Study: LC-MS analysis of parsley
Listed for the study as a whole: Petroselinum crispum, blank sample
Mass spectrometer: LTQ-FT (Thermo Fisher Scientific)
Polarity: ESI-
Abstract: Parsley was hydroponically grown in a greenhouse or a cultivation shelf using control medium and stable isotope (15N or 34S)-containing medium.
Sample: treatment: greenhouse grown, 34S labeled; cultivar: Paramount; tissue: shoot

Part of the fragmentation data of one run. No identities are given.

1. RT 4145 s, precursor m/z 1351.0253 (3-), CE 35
(1326.3962 100);(1324.1445 46);(1323.5117 43);(1315.7073 35);(1334.6047 29);(1263.0972 28);
(990.2778 26);(1321.0502 26);(1333.7812 21);(905.5095 21)

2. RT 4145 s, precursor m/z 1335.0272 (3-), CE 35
(1309.6953 100);(1305.0054 32);(1319.5571 18);(1314.2140 15);(1299.8550 15);(1294.7473 9);
(1295.4901 7);(1284.8760 7);(1299.1140 6);(1303.5569 6)

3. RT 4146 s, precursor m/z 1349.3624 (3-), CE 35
(1323.9457 100);(1321.6388 88);(1318.9497 46);(1330.5692 44);(1326.5066 41);(1329.0748 28);
(1873.8671 28);(801.0376 23);(1304.5510 14);(1153.3008 9)

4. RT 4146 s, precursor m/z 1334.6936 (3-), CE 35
(1309.5552 100);(1304.7825 36);(1308.9409 30);(1299.7642 19);(1313.2834 16);(1294.8330 16);
(1314.1506 14);(1319.5491 13);(1298.9597 13);(1318.8031 11)

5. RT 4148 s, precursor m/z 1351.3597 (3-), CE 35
(1321.7964 100);(1326.2925 79);(1807.1122 48);(1336.2015 46);(907.3706 34);(1306.7811 26);
(1274.2512 24);(1330.6431 23);(1312.3064 23);(1288.2797 20)

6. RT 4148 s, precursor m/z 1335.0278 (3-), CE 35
(1309.6936 100);(1305.1055 31);(1299.7046 17);(1295.0149 16);(1319.4457 16);(1313.8885 14);
(1285.0596 7);(1303.7507 5);(1308.8804 4);(1299.0342 3)

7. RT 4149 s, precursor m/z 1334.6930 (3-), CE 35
(1309.5350 100);(1304.7961 35);(1299.2908 23);(1319.2764 19);(1308.8430 15);(1313.5674 15);
(1294.8247 15);(1303.2830 7);(1300.0354 6);(1314.3618 6)

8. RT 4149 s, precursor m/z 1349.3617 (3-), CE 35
(1326.4158 100);(1321.5266 82);(1332.2623 49);(1309.3075 43);(1165.2065 34);(1897.0406 25);
(1286.1268 23);(1913.2253 18);(1319.2922 12);(841.3949 8)

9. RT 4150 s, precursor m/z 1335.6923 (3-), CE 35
(1310.2399 100);(1305.5728 25);(1320.1367 21);(1300.2466 20);(1314.3701 14);(1295.6814 13);
(1304.2258 6);(1315.1458 6);(1285.6870 5);(1318.8442 2)

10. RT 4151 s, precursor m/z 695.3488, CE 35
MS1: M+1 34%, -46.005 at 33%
(649.0736 100);(631.0441 37);(279.1644 10);(651.1985 9);(415.1451 6);(397.1085 5);
(563.2220 3);(677.3213 3);(269.2323 3);(627.7867 2)

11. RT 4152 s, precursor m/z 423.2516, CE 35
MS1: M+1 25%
(167.0188 100);(185.1036 41);(329.2809 13);(405.4655 12);(393.3464 10);(296.1158 9);
(408.0896 8);(323.3380 8);(352.3049 7);(381.3037 7)

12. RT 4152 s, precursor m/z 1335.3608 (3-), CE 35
(1309.9685 100);(1299.9464 20);(1319.8430 19);(1295.2618 18);(1314.1559 17);(1305.5173 17);
(1304.7885 16);(1285.4148 5);(1303.7063 4);(1315.1085 3)

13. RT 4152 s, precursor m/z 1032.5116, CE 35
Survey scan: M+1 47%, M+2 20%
(308.0357 100);(1014.3463 29);(900.7719 17);(945.6814 17);(993.1550 10);(1010.5232 9);
(970.5775 8);(952.4185 7);(988.0463 7);(867.5680 7)

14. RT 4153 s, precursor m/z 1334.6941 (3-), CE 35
(1309.5457 100);(1319.3513 23);(1313.4170 18);(1299.5526 18);(1305.2458 14);(1304.6001 14);
(1294.7716 13);(1314.2759 13);(1308.8759 9);(1303.9896 9)

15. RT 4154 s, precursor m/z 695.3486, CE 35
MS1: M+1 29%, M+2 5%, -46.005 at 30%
(649.1298 100);(630.9955 22);(651.2825 14);(397.1679 9);(415.2823 7);(433.3083 4);
(649.8088 3)

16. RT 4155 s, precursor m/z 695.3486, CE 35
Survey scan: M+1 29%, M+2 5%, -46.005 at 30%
(650.0823 100);(632.0233 29);(415.2324 28);(279.2802 20);(651.6762 12);(416.3718 11);
(270.1321 10);(654.2039 7);(648.7720 6);(550.3635 5)

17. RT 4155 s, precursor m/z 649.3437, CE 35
(605.1682 100);(397.1634 22);(415.1495 10)

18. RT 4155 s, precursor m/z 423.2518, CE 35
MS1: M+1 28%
(255.2482 100)

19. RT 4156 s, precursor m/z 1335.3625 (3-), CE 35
(1309.9899 100);(1305.4615 20);(1295.4331 18);(1319.9252 17);(1314.2124 14);(1299.8887 13);
(1304.7097 10);(1303.8823 6);(1285.4131 5);(1319.1641 5)

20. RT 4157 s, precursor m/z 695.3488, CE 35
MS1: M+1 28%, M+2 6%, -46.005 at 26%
(649.1633 100);(631.0212 23);(397.1586 6);(651.2910 5);(415.0840 3);(597.0469 2);
(269.2946 2);(677.3107 2);(477.3941 2)

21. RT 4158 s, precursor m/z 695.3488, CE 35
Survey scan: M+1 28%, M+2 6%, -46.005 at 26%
(650.2371 100);(649.3394 16);(652.2799 11);(678.4243 9);(433.2917 7);(397.1310 7);
(415.2406 6);(348.2817 5);(398.1767 5);(651.2186 5)

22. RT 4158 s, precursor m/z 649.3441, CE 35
(605.1473 100);(397.2050 41);(415.1971 19);(251.2975 2)

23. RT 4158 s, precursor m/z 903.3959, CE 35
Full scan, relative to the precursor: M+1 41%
(823.3658 100);(736.3070 14);(867.3926 12);(825.2556 5);(504.3361 2)

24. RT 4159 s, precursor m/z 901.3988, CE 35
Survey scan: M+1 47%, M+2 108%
(821.3823 100);(823.4144 98);(867.4413 15);(734.4512 14);(736.1795 11);(865.4666 11);
(502.2310 3);(770.3299 2);(857.3251 2)

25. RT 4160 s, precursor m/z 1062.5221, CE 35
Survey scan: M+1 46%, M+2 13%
(1044.2444 100);(308.0478 44);(1000.4880 35);(1026.3584 30);(1015.7202 15);(933.2588 11);
(982.5184 11);(376.0576 8);(1008.6978 7);(871.2473 6)

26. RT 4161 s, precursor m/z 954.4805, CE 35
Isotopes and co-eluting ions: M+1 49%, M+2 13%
(867.4125 100);(936.3372 77);(849.4969 65);(327.1961 31);(910.3696 22);(545.2846 18);
(823.3588 14);(589.2147 11);(563.2691 9);(893.4209 7)

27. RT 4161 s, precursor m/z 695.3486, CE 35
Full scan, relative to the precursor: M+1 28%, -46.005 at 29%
(650.3609 100);(649.7525 53);(415.2523 33);(279.2581 19);(632.2842 16);(397.0224 15);
(554.5150 12);(677.8521 11);(433.4327 11);(280.2235 9)

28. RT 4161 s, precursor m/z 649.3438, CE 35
(605.1806 100);(397.1609 24);(415.1378 12)

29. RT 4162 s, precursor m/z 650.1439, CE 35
(397.1907 100);(415.2758 53);(606.2725 41);(398.2117 15);(416.2310 6);(305.2297 4);
(253.1838 3);(604.2624 3);(300.1341 3);(613.8080 2)

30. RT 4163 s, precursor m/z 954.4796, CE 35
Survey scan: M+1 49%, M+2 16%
(867.4669 100);(936.3735 92);(849.3087 72);(327.2974 35);(910.3665 22);(545.3080 20);
(866.7667 19);(563.2196 12);(893.5445 12);(310.0995 12)

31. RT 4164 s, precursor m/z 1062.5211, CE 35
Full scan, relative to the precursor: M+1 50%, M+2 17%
(308.1474 100);(1044.4709 87);(1026.3027 47);(1000.2931 39);(1043.8479 38);(999.6835 34);
(1016.2073 22);(933.2616 21);(376.2286 21);(306.0908 14)

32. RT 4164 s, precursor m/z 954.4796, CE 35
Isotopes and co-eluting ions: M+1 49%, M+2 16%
(868.2753 100);(937.3308 77);(850.4423 63);(327.1817 33);(911.3638 23);(546.3236 16);
(849.5288 10);(545.1544 10);(824.5736 9);(328.2175 8)

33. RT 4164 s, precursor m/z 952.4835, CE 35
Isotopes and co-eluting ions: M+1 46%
(865.5284 100);(934.4502 82);(847.4379 81);(325.2520 48);(908.4658 29);(543.3117 21);
(864.9272 13);(561.2742 12);(821.5193 8);(587.3648 8)

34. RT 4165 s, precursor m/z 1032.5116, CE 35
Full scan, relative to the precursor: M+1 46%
(308.0761 100);(1014.2710 40);(306.1050 21);(1005.4133 13);(996.2792 9);(963.5885 8);
(970.4832 8);(289.9422 7);(969.2349 7);(985.8335 6)

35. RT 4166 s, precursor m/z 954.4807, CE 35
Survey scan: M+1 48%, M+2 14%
(936.3359 100);(867.4521 87);(849.4459 71);(327.2881 42);(910.3531 27);(866.8493 20);
(545.2330 17);(893.4937 13);(310.2346 11);(563.3481 11)

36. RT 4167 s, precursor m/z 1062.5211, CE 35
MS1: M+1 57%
(308.0263 100);(1044.4426 71);(1000.5803 46);(1026.3977 34);(933.4176 32);(999.6204 19);
(1043.4896 18);(306.0870 16);(753.2507 8);(982.4578 8)

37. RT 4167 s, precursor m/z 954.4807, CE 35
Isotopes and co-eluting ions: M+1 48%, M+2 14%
(868.5036 100);(937.4559 93);(850.4111 58);(867.3143 31);(327.2018 30);(911.4619 24);
(849.5298 20);(936.4263 18);(546.2942 17);(328.1768 11)

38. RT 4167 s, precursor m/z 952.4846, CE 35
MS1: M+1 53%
(865.5087 100);(934.3810 67);(847.4008 65);(325.3262 34);(908.4016 24);(543.2598 20);
(821.3951 15);(561.3134 9);(674.2661 8);(307.1910 8)

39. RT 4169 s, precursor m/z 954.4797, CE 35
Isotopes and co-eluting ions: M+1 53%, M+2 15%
(868.4201 100);(937.3359 62);(850.3566 57);(327.2861 26);(911.5352 25);(867.3097 21);
(936.4122 13);(328.3256 10);(849.2530 10);(545.2317 10)

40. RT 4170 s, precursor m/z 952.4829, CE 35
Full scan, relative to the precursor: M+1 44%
(865.4036 100);(934.3458 78);(847.3710 71);(325.2704 42);(908.3569 24);(543.2584 24);
(821.5402 15);(561.2765 13);(307.2189 9);(308.1739 6)

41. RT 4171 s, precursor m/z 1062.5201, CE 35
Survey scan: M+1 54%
(1001.4431 100);(308.1708 92);(1045.4100 83);(1027.3256 37);(1017.0376 29);(309.0888 24);
(934.3223 22);(1019.3760 21);(703.4397 19);(1004.0881 11)

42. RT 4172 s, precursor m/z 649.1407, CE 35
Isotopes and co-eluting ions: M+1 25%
(605.2166 100);(397.1582 8);(415.2696 5);(595.3553 4);(602.3481 3);(387.2529 3)

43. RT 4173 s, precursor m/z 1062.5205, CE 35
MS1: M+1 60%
(1045.3456 100);(308.1377 72);(1001.3297 31);(309.0874 20);(780.8596 18);(1027.4907 17);
(926.5914 16);(1015.9548 13);(898.5518 10);(790.3382 9)

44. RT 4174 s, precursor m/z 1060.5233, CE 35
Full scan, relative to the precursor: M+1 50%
(1013.8351 100);(1014.7659 49);(1042.4353 44);(306.1296 41);(998.3435 40);(931.4022 24);
(980.3895 17);(973.6759 17);(955.2446 14);(799.4838 11)

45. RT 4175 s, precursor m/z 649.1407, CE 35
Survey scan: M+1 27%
(605.2983 100);(606.3251 3);(631.0805 2)

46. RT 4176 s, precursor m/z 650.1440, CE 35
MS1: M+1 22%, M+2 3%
(606.2787 100);(604.0998 23);(595.3875 13);(596.4190 12);(631.5316 12);(397.2023 10);
(605.1279 8);(613.1505 7);(253.0388 6);(614.4402 5)

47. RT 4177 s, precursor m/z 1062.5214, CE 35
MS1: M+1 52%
(1045.2441 100);(308.0605 84);(1001.3669 70);(1027.3557 43);(1009.4890 42);(309.1581 25);
(1019.3507 23);(733.6271 19);(772.4767 12);(975.5103 12)

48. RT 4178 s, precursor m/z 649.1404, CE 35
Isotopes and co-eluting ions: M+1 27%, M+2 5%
(605.1874 100);(613.4315 6);(595.3525 5);(630.5716 3);(596.0850 3);(397.2009 3);
(612.7668 3)

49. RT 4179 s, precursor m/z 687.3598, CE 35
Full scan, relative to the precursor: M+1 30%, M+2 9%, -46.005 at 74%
(280.2656 100);(641.2104 65);(655.2191 54);(667.9295 44);(335.3289 40);(340.7965 37);
(623.2545 34);(473.2139 29);(281.2424 29);(593.4013 27)

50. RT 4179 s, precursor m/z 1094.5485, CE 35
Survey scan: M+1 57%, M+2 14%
(1007.4445 100);(1076.3717 99);(989.5421 60);(1050.4080 17);(327.3624 12);(1033.5457 12);
(856.1586 8);(963.3318 7);(880.3712 6);(1077.3943 6)

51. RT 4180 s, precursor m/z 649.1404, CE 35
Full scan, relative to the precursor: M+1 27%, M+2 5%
(606.1705 100);(605.5039 32);(596.4005 16);(397.0889 14);(604.2026 13);(613.2097 12);
(631.9296 10);(614.4482 9);(574.2986 6);(611.7894 5)

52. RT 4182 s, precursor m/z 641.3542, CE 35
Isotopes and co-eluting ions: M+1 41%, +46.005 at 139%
(623.4141 100);(597.3832 7);(605.4078 6);(387.3971 5);(609.2524 5);(447.1379 4);
(211.0910 4);(545.2913 3)

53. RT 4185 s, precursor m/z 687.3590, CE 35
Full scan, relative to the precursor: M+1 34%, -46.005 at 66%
(279.3160 100);(664.8229 98);(280.2147 92);(669.2028 77);(643.2480 74);(255.1808 54);
(651.5414 45);(645.0645 43);(672.0397 36);(655.2963 32)

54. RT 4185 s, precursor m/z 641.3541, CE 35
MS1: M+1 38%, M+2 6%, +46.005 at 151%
(623.4193 100);(597.3818 7);(387.3260 5);(211.1554 4);(594.9020 4);(429.2897 4);
(545.3420 3);(447.3718 3);(591.1635 2)

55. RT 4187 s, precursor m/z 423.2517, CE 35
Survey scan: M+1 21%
(255.1768 100)

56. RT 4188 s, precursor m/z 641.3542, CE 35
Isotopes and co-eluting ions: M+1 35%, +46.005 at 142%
(623.3869 100);(545.2411 4);(597.4549 3);(595.4034 3);(387.3333 3);(609.1179 2);
(565.4791 2);(447.0877 2);(605.2401 2)

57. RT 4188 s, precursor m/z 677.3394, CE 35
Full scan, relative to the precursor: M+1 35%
(623.2912 100);(654.4531 99);(630.8389 69);(284.2523 54);(296.3357 42);(656.3260 40);
(631.6887 38);(632.6022 35);(263.1776 30);(658.5925 30)

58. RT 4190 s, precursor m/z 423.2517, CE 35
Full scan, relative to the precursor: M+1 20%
(255.2191 100)

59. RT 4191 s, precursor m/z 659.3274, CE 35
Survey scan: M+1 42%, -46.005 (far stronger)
(627.1287 100);(637.2661 76);(615.3817 44);(595.5164 43);(583.8683 41);(641.1575 37);
(612.9061 34);(548.5485 25);(609.4514 24);(644.3023 24)

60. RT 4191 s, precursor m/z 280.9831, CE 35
(263.0910 100);(264.9915 70);(237.1417 59);(235.0586 28);(209.1126 18);(252.2369 12);
(253.0450 12);(221.0825 9);(131.1117 8);(139.1752 8)

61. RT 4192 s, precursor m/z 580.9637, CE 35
(281.1414 100);(563.0708 68);(537.3807 55);(285.2769 44);(381.1191 40);(330.9415 39);
(318.9747 26);(560.9155 19);(539.4365 19);(520.2963 18)

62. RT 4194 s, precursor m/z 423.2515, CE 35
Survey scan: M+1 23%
(255.2783 100)

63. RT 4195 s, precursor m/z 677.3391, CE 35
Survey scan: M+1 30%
(623.2688 100);(633.5698 74);(635.0931 36);(612.9802 33);(615.5723 32);(650.5020 26);
(592.9673 26);(397.4872 26);(523.6863 23);(495.4265 23)

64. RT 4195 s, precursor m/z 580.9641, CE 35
(331.1252 100);(537.2138 74);(545.2998 39);(281.0433 35);(521.2890 30);(319.0180 30);
(563.2864 30);(381.0773 27);(269.1706 16);(535.7502 16)

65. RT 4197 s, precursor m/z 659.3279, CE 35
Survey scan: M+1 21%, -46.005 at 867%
(641.5814 100);(640.6426 57);(612.5014 50);(555.6473 38);(587.1448 30);(614.7833 29);
(619.3587 26);(636.3981 21);(586.3499 20);(623.0833 20)

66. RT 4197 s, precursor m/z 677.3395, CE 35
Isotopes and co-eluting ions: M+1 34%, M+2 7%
(623.3074 100);(592.8285 38);(421.2045 25);(613.5252 20);(641.1883 19);(630.6263 18);
(645.3394 17);(612.8977 15);(609.3099 14);(269.1978 14)

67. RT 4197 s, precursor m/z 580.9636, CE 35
(381.0408 100);(281.1114 98);(537.0829 78);(331.0572 71);(268.7809 43);(509.2841 41);
(414.4062 32);(169.0613 27);(534.3156 24);(319.0871 22)

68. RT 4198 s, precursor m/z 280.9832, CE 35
(237.0626 100);(265.0401 93);(263.1040 76);(235.1809 22);(253.0819 20);(219.0361 15);
(209.1453 13);(222.2508 13);(155.1823 8);(151.1739 7)

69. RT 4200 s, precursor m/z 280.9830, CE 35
(263.1758 100);(265.1625 98);(237.1217 60);(235.0465 36);(223.1644 11);(261.0395 11);
(244.9327 8);(277.2615 6);(251.2284 6);(224.1528 5)

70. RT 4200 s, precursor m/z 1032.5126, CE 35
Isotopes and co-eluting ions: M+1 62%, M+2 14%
(308.1127 100);(1014.0564 79);(563.1599 30);(972.8608 19);(701.8090 17);(985.5227 14);
(988.1597 12);(290.3217 12);(1015.0227 11);(945.6528 10)

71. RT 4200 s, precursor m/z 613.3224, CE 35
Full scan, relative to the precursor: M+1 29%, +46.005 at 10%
(597.4287 100);(471.0599 8);(469.3267 7);(427.2206 5);(595.4673 5);(513.1451 5);
(361.3744 5);(307.1946 4);(571.5577 3);(569.2023 3)

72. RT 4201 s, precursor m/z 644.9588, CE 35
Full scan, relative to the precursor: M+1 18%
(580.9851 100);(599.0223 3);(626.7540 3);(546.0836 3);(617.3152 2)

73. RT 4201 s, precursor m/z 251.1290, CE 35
(112.9918 100);(112.0260 78);(233.0740 26);(193.2058 18);(207.0829 11);(223.2250 11);
(137.1130 7);(205.0143 5);(235.0736 3);(151.0873 2)

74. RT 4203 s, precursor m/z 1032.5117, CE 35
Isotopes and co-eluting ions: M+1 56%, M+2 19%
(308.1042 100);(563.1554 75);(1014.5669 23);(970.3438 21);(452.3101 20);(306.2003 12);
(903.4956 10);(829.7969 10);(1013.6914 9);(582.6354 8)

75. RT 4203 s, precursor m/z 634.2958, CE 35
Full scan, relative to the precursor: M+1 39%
(272.1890 100);(254.1350 31);(361.3130 23);(616.1953 7);(210.0862 7);(273.2585 3);
(359.4131 3);(298.8986 2);(470.2946 2)

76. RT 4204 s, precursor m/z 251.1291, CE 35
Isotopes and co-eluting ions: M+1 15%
(113.0286 100);(111.9599 90);(233.1689 61);(193.1658 36);(207.1399 14);(223.2374 13);
(137.0394 8);(208.1307 7);(205.0004 6);(189.1905 4)

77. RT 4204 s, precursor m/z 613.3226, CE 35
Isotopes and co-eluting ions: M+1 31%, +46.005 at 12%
(597.3059 100);(471.2631 13);(571.3394 13);(579.4197 8);(469.2338 7);(451.3054 5);
(553.1813 4);(427.1894 3);(211.1964 2);(541.2206 2)

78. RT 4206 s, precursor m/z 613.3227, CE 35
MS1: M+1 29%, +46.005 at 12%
(595.3040 100);(211.1042 6);(359.3269 4);(569.2889 4);(447.1996 4)

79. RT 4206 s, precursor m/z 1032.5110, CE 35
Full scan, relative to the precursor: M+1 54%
(308.0873 100);(563.2539 20);(970.5021 14);(1014.5769 13);(985.6689 9);(306.3766 7);
(952.3337 6);(972.5078 4);(723.8685 4);(996.2213 4)

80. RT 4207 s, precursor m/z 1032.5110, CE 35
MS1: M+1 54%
(308.1535 100);(703.7354 83);(564.4080 69);(1015.2668 62);(986.3232 43);(309.1969 27);
(690.0643 25);(687.9177 23);(991.4338 20);(971.4723 13)

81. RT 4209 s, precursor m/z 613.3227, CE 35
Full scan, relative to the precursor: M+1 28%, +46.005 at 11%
(595.3367 100);(359.2269 6);(447.3159 4);(211.1758 3);(569.3062 3);(377.1797 2)

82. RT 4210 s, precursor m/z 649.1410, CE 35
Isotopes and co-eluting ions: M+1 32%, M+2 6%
(605.1852 100);(595.3875 29);(613.2000 8);(587.4923 5);(603.2131 5);(585.2027 4);
(589.2115 3);(631.3887 2)

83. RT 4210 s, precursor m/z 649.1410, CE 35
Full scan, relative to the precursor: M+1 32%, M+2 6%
(606.2598 100);(613.1548 32);(596.5430 25);(595.3541 22);(603.4637 13);(604.3297 12);
(591.3267 11);(614.1671 10);(459.2322 8);(528.8492 8)

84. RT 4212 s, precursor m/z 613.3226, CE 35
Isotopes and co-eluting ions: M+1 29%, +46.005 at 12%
(595.3093 100);(211.2480 4);(359.3444 3);(447.2228 3);(569.4592 3)

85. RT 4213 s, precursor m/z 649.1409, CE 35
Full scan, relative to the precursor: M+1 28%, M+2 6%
(606.3462 100);(595.3705 53);(596.4225 34);(613.2948 21);(631.4811 15);(315.3527 12);
(569.8633 12);(587.8399 12);(520.3964 11);(604.4881 11)

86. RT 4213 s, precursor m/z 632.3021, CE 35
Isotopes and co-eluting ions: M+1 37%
(272.1030 100);(359.1722 24);(254.0983 21);(586.4172 14);(290.2310 11);(178.8878 8);
(545.6672 7);(600.0245 5);(585.7479 5);(614.1218 5)

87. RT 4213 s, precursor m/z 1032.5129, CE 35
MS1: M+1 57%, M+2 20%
(308.1754 100);(703.4738 40);(989.7450 39);(683.4181 35);(1015.7629 32);(987.9626 27);
(563.4221 26);(1015.1587 23);(994.9458 22);(726.6235 17)

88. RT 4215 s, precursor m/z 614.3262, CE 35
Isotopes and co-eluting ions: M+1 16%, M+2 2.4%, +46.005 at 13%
(596.3286 100);(570.3959 5);(211.1276 2);(212.2696 2)

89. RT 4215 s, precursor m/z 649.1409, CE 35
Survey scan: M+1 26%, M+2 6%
(605.2645 100);(595.3654 17);(631.4037 10);(613.3422 9);(587.5206 7);(473.5435 4);
(603.2796 2);(611.2025 2);(375.2808 2)

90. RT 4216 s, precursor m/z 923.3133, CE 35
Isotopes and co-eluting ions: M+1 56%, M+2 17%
(727.2266 100);(905.0583 9);(875.1905 7);(781.1177 6);(725.2682 5);(551.1324 3);
(501.3768 3);(751.1486 3);(799.3184 3);(532.5027 3)

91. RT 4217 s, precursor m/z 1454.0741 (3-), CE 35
(1432.9833 100);(1428.8063 74);(1295.4746 65);(1438.8610 47);(1422.9126 31);(1429.4696 30);
(1350.9373 30);(1310.2791 24);(1944.0222 21);(1289.5804 16)

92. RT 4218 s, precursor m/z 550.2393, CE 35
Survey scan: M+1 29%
(308.0977 100);(254.1580 46);(289.9962 45);(506.3363 12);(514.2445 10);(532.2455 9);
(179.1089 8);(272.1020 7);(496.3179 6);(255.0688 5)

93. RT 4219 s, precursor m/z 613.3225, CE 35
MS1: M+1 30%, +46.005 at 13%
(596.4366 100);(570.3368 2);(212.1906 2)

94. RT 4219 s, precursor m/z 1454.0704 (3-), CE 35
(1432.9973 100);(1295.5444 96);(1429.0930 75);(1438.8829 54);(1428.4059 24);(1424.3276 20);
(1350.7888 20);(1310.2043 19);(1423.1649 18);(1829.1637 17)

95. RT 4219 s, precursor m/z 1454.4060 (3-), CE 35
(1429.2256 100);(1295.7014 95);(1433.2317 87);(1438.9418 59);(1944.1591 30);(1310.2462 24);
(1423.3137 23);(1432.5490 21);(1424.5084 16);(1829.3162 12)

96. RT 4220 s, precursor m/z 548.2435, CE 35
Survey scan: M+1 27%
(306.0956 100);(288.0942 50);(254.1869 48);(504.3104 15);(452.2911 12);(470.2002 11);
(272.2350 7);(340.1577 6);(530.3823 5);(210.1252 5)

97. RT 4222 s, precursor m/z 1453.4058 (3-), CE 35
(1428.9569 100);(1295.6448 94);(1433.1422 86);(1438.8812 51);(1943.5780 28);(1422.9803 26);
(1310.1237 20);(1424.2466 19);(1432.4594 18);(1285.5721 17)

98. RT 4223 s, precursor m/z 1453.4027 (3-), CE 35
(1433.3469 100);(1429.1051 94);(1438.9915 60);(1296.0682 48);(1295.4348 46);(1943.6002 25);
(1310.2188 24);(1424.5823 21);(1351.0566 20);(1423.3500 17)

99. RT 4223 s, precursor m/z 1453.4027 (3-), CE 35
(1428.7799 100);(1432.9160 99);(1295.3389 96);(1438.7063 48);(1310.0339 27);(1424.3129 26);
(1422.8969 24);(1943.4290 22);(1828.8258 20);(1285.4407 19)

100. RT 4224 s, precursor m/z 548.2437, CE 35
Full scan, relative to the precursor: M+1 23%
(306.1512 100);(254.1419 60);(288.1124 57);(504.0723 17);(272.1819 13);(514.2327 11);
(340.1587 10);(452.2460 8);(179.0478 7);(354.2392 6)

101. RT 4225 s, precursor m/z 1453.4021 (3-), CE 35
(1428.7476 100);(1432.8429 91);(1295.4918 77);(1438.7264 44);(1422.8423 28);(1943.4705 26);
(1310.0427 26);(1829.0709 18);(1350.6368 17);(1289.6808 16)

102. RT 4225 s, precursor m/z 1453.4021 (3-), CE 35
(1433.2354 100);(1429.1259 95);(1295.6969 77);(1438.9949 59);(1310.3699 25);(1423.0712 18);
(1943.6742 18);(1350.9591 16);(1424.5194 13);(1829.0990 12)

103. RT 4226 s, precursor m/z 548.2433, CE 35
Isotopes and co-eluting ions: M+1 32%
(306.1125 100);(288.0655 61);(254.1252 54);(504.3505 21);(514.3243 17);(452.2307 11);
(470.3768 10);(496.3876 8);(178.9831 8);(210.1301 7)

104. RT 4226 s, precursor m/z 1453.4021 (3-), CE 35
(1433.4326 100);(1429.3457 95);(1295.9983 91);(1439.3473 73);(1944.4677 25);(1423.4178 25);
(1310.4894 20);(1351.2878 19);(1295.3738 17);(1285.8542 16)

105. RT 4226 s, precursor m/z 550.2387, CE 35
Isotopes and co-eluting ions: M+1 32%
(308.0195 100);(290.0647 57);(254.1965 45);(309.1760 28);(507.3981 25);(291.1165 22);
(515.2845 18);(506.5421 17);(471.2331 14);(533.2785 14)

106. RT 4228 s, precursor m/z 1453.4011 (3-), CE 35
(1432.8011 100);(1428.7202 88);(1295.3813 75);(1438.7480 50);(1943.5507 27);(1422.8055 25);
(1310.1228 20);(1350.7397 19);(1424.2477 19);(1828.9288 18)

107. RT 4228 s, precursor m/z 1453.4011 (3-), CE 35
(1433.4629 100);(1295.9819 81);(1429.3125 67);(1439.4042 38);(1310.5621 28);(1943.9701 24);
(1423.4225 23);(1424.6783 20);(1438.7477 19);(1351.2512 16)

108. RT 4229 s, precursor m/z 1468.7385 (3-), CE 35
(1296.5815 100);(1648.7787 73);(990.4154 37);(1444.4832 35);(1036.8475 26);(1815.8019 21);
(1432.2377 20);(1927.2297 15);(1410.7664 14);(710.4553 14)

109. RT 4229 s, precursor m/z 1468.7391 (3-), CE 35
(1444.1652 100);(1541.6317 57);(1439.8312 50);(1311.4722 47);(1152.0642 36);(1425.0140 35);
(1300.9059 31);(809.5325 31);(1264.9486 28);(990.1260 22)

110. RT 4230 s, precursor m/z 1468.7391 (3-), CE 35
(1446.9022 100);(1447.6630 57);(1943.8597 52);(1935.7841 44);(1428.7194 25);(840.7780 22);
(1451.2350 20);(1452.6549 18);(829.9154 14);(1143.1344 14)

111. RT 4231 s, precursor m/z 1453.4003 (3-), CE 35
(1433.3842 100);(1429.3379 97);(1295.9165 86);(1439.1969 67);(1310.5679 28);(1944.5355 21);
(1423.4338 20);(1425.3619 17);(1351.1890 15);(1943.9095 11)

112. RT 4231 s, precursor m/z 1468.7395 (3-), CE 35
(1299.2996 100);(1201.3713 90);(1448.3177 59);(1444.8932 52);(1429.4137 43);(1279.8854 34);
(1443.8527 26);(1438.0591 23);(1438.7557 20);(1309.0132 18)

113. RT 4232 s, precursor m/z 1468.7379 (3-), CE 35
(1448.6663 100);(1438.2480 86);(1311.1136 57);(1080.5393 47);(1449.4728 43);(1014.9955 40);
(1378.7852 31);(1951.2323 29);(1969.9719 29);(1085.7120 27)

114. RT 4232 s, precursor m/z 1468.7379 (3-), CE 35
(1434.0834 100);(1403.0784 94);(1151.0594 86);(1443.4662 73);(950.6866 68);(1400.8022 54);
(1629.4943 52);(1447.6630 36);(949.3507 29);(1450.1559 23)

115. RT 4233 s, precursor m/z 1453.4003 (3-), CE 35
(1429.6046 100);(1296.1649 99);(1433.8243 98);(1439.6310 79);(1944.9462 23);(1310.8586 22);
(1423.6407 18);(1433.1508 17);(1830.1505 17);(1425.0199 16)

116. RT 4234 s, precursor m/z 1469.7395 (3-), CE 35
(1387.3877 100);(1444.3231 64);(850.4189 61);(1310.9365 33);(1433.7258 32);(1447.5585 31);
(1445.0033 30);(1005.2294 20);(1364.7751 19);(1285.9769 15)

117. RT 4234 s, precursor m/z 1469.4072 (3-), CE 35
(1433.2211 100);(1448.5563 78);(1117.1450 64);(1446.6310 54);(948.5707 44);(1438.0923 40);
(1932.5934 39);(1308.7296 36);(965.6772 30);(1978.9519 24)

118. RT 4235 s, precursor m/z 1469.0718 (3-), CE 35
(1435.9171 100);(1296.3745 48);(1269.7083 19);(1966.2458 15);(1424.9635 14);(1439.2983 12);
(948.7565 10);(1814.9796 9);(841.6528 9);(907.6632 9)
